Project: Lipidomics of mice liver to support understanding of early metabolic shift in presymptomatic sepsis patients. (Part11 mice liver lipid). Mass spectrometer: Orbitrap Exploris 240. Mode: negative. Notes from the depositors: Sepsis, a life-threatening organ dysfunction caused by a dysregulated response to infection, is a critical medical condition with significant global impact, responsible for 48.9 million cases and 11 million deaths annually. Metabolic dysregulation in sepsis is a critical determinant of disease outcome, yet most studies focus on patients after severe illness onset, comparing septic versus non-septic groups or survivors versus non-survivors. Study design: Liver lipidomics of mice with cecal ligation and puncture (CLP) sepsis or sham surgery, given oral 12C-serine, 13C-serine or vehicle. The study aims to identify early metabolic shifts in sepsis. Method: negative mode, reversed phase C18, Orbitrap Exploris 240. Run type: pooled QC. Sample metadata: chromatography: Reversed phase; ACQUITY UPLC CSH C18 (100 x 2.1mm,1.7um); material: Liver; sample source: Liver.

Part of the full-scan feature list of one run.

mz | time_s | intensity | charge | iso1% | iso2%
1039.499 | 409 | 1.5e5 | - | - | -
995.493 | 409 | 1.0e5 | - | - | -
867.550 | 409 | 4.2e5 | 1 | 45 | 21
803.105 | 409 | 3.5e5 | 1 | 60 | 70
607.328 | 409 | 2.3e5 | 1 | 47 | -
997.503 | 409 | 1.3e5 | - | - | -
982.524 | 410 | 3.5e5 | - | - | -
1012.534 | 410 | 2.3e5 | - | - | -
843.533 | 410 | 2.1e5 | - | - | -
1003.516 | 410 | 1.5e5 | - | - | -
1064.479 | 410 | 1.2e5 | 1 | 74 | 67
992.487 | 410 | 8.5e4 | - | - | -
908.519 | 411 | 2.6e5 | - | - | -
1054.523 | 411 | 1.5e5 | - | - | -
1178.463 | 411 | 1.5e5 | - | - | -
1042.491 | 411 | 1.0e5 | - | - | -
1056.540 | 411 | 1.0e5 | - | - | -
884.494 | 411 | 7.7e4 | - | - | -
932.486 | 411 | 1.4e5 | 1 | 51 | -
1111.479 | 411 | 1.3e5 | 1 | 58 | -
222.028 | 411 | 9.2e4 | - | - | -
801.127 | 411 | 8.1e4 | - | - | -
297.047 | 411 | 7.8e4 | - | - | -
900.470 | 412 | 4.5e5 | 1 | 53 | -
1116.493 | 412 | 2.1e5 | 1 | 69 | -
1002.506 | 412 | 1.6e5 | - | - | -
1032.527 | 412 | 1.4e5 | 1 | 61 | -
686.309 | 412 | 1.1e5 | 1 | 48 | -
854.474 | 412 | 9.3e4 | 1 | 64 | -
968.457 | 413 | 2.1e5 | 1 | 47 | -
976.505 | 413 | 1.2e5 | - | - | -
1179.466 | 413 | 8.7e4 | 1 | 42 | -
906.486 | 413 | 1.9e5 | 1 | 53 | -
868.478 | 413 | 1.2e5 | - | - | -
1038.481 | 413 | 1.1e5 | 1 | 64 | -
786.508 | 413 | 1.0e5 | 1 | 47 | -
828.471 | 413 | 9.1e4 | - | - | -
1036.445 | 414 | 8.6e4 | - | - | -
1007.148 | 414 | 8.0e4 | 1 | 86 | 97
252.997 | 415 | 2.6e5 | - | - | -
